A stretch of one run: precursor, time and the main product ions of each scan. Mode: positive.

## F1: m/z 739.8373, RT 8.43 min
262.9164/20
288.9308/19
309.2058/21
319.1619/19
331.9350/22
332.2903/22
341.0193/20
347.2165/22
362.9125/19
363.2137/33
411.2735/21
459.2646/23
583.3941/22
647.7067/21
648.3956/30
722.4716/26
736.4872/28
737.4526/100

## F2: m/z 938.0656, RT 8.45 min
226.9536/100
235.1207/56
246.0454/56
250.0000/64
262.8718/63
286.8990/60
330.9106/63
362.9263/60
430.9157/61
473.3500/71
495.7964/57
624.4189/60
628.7975/60
664.8297/59
742.1968/65
837.7575/69
849.4257/57
894.7493/65

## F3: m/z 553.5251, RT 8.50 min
170.0972/78
235.1511/76
243.1481/89
244.0794/74
261.2997/76
275.1049/100
280.8844/72
288.9305/83
301.2148/91
316.2294/76
336.7234/80
385.2252/74
390.1616/82
444.7054/82
459.1289/89
497.2814/91
547.2317/80
551.3461/91

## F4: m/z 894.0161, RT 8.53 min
260.1139/38
284.9034/32
299.2011/38
344.8591/38
363.1570/33
440.8405/37
461.2414/39
508.2068/35
553.2556/100
584.6784/35
601.3951/33
631.0239/32
680.3455/33
738.6168/38
769.7346/33
800.8073/33
824.0826/42
856.9974/40

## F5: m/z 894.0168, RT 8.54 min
186.9478/49
226.9522/100
235.1206/43
294.9420/46
357.2173/42
362.1343/48
378.9207/58
412.2837/45
435.1692/50
553.2554/58
584.3326/43
708.1788/62
761.7900/51
784.7516/43
821.7717/65
844.1215/44
849.7789/43
891.6592/44

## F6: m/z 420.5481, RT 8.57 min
136.0798/12
146.9977/9
164.1017/10
165.1104/9
177.1219/12
194.1993/9
206.1455/9
226.9431/13
249.2053/54
278.2091/20
288.9282/12
289.9234/9
290.2076/100
291.2072/16
295.2225/9
350.9044/18
402.3335/37
403.3367/19

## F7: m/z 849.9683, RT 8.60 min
132.9895/83
185.1459/71
216.9217/71
220.9404/63
268.1533/63
295.0823/100
298.0944/78
420.3509/75
423.1090/61
492.8324/61
494.9550/71
508.7775/73
649.8571/63
714.6700/70
717.7905/71
744.3342/75
826.4847/71
847.5218/64

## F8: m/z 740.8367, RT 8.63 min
162.1274/94
283.2639/65
288.9314/59
321.1635/62
356.8190/71
358.9081/73
362.9225/60
498.4715/60
529.1332/65
631.3697/60
647.4701/65
675.4838/100
682.5157/65
683.4952/64
684.4839/62
722.4785/60
723.4760/60
738.4715/71

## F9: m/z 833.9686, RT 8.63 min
158.9619/56
185.1485/45
226.9475/99
288.9119/78
352.8871/45
354.0992/47
417.3008/53
429.2644/100
430.2773/42
466.5218/49
481.2878/54
529.7880/55
562.9315/51
696.8667/43
755.3018/45
770.8457/43
771.5629/42
787.5136/57

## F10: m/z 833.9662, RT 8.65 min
158.9560/68
226.9537/100
227.9484/74
294.9491/89
356.9131/73
362.9314/71
430.9213/73
438.8425/69
498.8938/73
507.2752/69
533.8859/73
560.8649/77
566.8816/76
664.5478/89
674.8461/73
681.5150/63
798.4962/68
831.5520/71

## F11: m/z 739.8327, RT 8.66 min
161.1005/37
266.1760/58
296.3073/40
342.9962/46
356.8041/39
369.1659/39
386.2338/37
407.0605/39
407.2412/42
420.3428/37
615.3538/37
628.6930/42
636.4448/36
659.2852/52
671.7328/37
684.4791/37
723.4758/39
737.4601/100

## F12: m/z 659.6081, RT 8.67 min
139.1447/68
158.9612/98
207.0696/69
234.1123/68
262.9270/74
314.8835/74
339.2445/86
339.2775/100
341.3477/68
349.2527/76
429.7331/92
495.5535/73
502.3716/73
583.7809/89
607.5316/69
628.4194/68
636.2800/84
642.3273/66

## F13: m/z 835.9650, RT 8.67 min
226.9513/54
227.9547/22
288.1208/17
296.0543/19
306.1754/17
321.2568/18
339.2885/22
341.7743/17
377.2694/17
387.2086/23
387.2791/17
429.2670/28
477.3721/19
541.3976/19
566.8804/20
608.7927/18
804.5403/18
833.5626/100

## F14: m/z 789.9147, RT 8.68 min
197.1443/24
211.0224/21
226.9484/32
242.9284/23
262.9206/22
288.9286/24
296.8354/24
339.2922/36
346.9288/19
471.3409/100
473.3507/22
535.6443/22
612.8842/19
647.7042/19
648.2866/29
786.0415/23
787.3475/20
787.5209/55

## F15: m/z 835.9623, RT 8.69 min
158.9686/20
175.1297/19
226.9482/33
362.9191/20
429.2701/52
430.2805/28
461.3331/67
462.6794/22
477.3644/100
478.3645/25
508.3046/21
552.3505/22
566.8817/20
569.3802/20
620.4882/22
696.4626/22
803.5169/50
833.5539/41

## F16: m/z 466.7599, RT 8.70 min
141.0876/100
213.1608/77
214.2530/61
226.8204/61
237.1113/75
244.9669/77
250.1670/67
251.1309/96
266.0950/61
311.1903/61
389.1685/65
398.9005/91
424.1577/68
426.2462/74
435.2675/95
435.7760/74
458.7545/75
458.8014/95

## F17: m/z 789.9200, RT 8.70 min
137.0541/33
158.9636/29
226.9524/81
394.8928/41
399.2184/36
469.0915/28
471.3435/100
472.3422/67
473.3503/31
491.2968/32
557.4173/31
581.1776/28
637.8263/35
662.3443/29
668.1744/31
673.6426/30
745.7033/28
787.5515/41

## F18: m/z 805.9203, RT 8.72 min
149.0601/75
156.9901/74
158.1140/77
158.9606/77
184.1074/75
206.9832/65
226.9416/78
312.1944/72
356.8788/72
361.1843/69
420.1301/68
452.2436/65
541.3545/100
589.3162/65
705.7765/83
737.4117/92
744.1331/66
769.4700/69

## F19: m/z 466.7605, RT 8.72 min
181.0612/73
217.0562/92
235.7921/77
243.2876/94
268.9062/100
270.3176/96
303.2001/75
334.1867/90
400.7816/77
403.2631/83
406.2976/81
420.2279/75
431.3586/90
435.7627/92
446.2213/94
463.7656/85
464.1006/73

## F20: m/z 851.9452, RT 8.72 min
226.9533/15
242.9184/9
277.1352/10
289.1519/7
339.2839/8
368.9054/8
471.2841/9
498.9064/8
582.1890/8
582.3507/25
600.3809/9
600.4540/7
654.0020/7
679.4119/8
680.7662/7
710.4356/14
819.4793/10
849.5325/100

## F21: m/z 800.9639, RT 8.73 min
128.0679/34
145.0260/42
158.9629/37
173.1338/48
185.1537/49
223.1044/56
226.9499/100
288.9244/34
362.9259/48
389.8510/36
430.9041/34
494.5649/42
528.9313/34
557.3880/37
597.2159/36
642.2852/34
731.8299/45
737.2766/34

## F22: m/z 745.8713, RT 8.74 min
226.9508/5
243.1727/4
284.1013/4
373.2710/4
469.9311/5
514.8446/4
516.2587/5
631.3788/5
665.2956/4
707.5058/5
710.4971/5
710.9714/4
728.5342/4
741.4784/8
742.4861/16
743.3960/6
743.5061/100
744.3070/4

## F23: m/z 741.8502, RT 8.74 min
153.0928/38
226.9440/36
309.2753/89
310.2856/38
333.1616/50
389.4777/45
419.2534/37
576.2698/39
626.4188/37
629.3655/38
629.4354/38
665.2084/36
678.5353/39
691.6387/36
723.4860/39
738.4580/40
738.7844/47
739.4764/100

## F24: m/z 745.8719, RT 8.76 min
109.1022/7
181.1176/8
189.0732/8
242.9248/7
304.2719/7
305.1750/7
368.9631/6
381.3493/6
425.2275/7
466.8871/6
476.9150/7
608.8701/7
666.9090/6
679.1843/7
713.5408/12
731.5453/6
742.4859/10
743.5060/100

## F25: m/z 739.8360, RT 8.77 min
226.9492/26
309.2807/25
320.8568/23
346.0429/31
363.2258/24
390.2561/24
420.8812/24
430.9045/25
447.2520/26
501.1226/23
507.1539/31
527.1714/24
573.1986/24
614.5535/23
675.4144/26
702.5088/25
737.4542/100
737.7582/36

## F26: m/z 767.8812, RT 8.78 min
158.9860/96
227.9457/84
254.7318/76
267.9154/82
288.9207/86
314.0149/96
362.9225/82
369.9039/100
440.2773/76
466.3198/98
481.7942/82
492.8852/82
498.9380/100
555.3281/84
561.8743/78
616.8746/80
628.8477/78
692.4247/84

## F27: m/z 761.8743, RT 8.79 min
226.9504/45
227.9937/16
288.9217/22
321.2032/21
343.0887/17
362.9319/28
404.3117/16
424.8963/34
492.8929/20
522.6318/18
524.5942/19
623.5704/17
623.7940/17
660.5076/18
690.8246/23
757.4775/17
758.4854/37
759.5024/100

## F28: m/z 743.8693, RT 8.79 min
147.0703/14
158.9586/16
185.1515/18
200.9565/15
237.1513/15
265.9296/15
288.9217/17
299.1125/18
307.1809/16
408.9058/16
427.2370/20
496.8787/15
606.3732/16
641.4853/15
665.2258/16
695.4608/16
723.4908/29
741.4946/100

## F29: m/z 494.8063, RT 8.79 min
189.1912/42
191.1779/36
208.1676/42
225.0947/43
226.9505/44
247.8531/42
254.1514/65
288.9160/100
301.1325/40
349.2155/37
360.0592/35
362.9268/62
371.2336/35
416.1397/39
421.2984/41
430.9184/36
437.2438/55
493.1246/36

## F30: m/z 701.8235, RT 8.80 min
179.0805/56
214.0770/60
215.1876/52
218.1311/62
226.9471/51
235.1271/66
261.1265/96
287.1657/69
292.9053/53
362.9349/100
371.1877/53
430.9127/85
431.9302/55
470.8086/55
490.3317/60
543.7010/66
659.2899/59
699.6071/60

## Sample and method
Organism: Cyanobacteria
Acquired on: maXis
Preparation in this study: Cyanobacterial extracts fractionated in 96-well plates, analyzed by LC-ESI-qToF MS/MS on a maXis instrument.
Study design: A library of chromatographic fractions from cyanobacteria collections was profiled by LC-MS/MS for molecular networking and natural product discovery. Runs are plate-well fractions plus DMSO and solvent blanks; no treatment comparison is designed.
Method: LC-ESI-qToF MS/MS, maXis
Study: Cyanobacteria
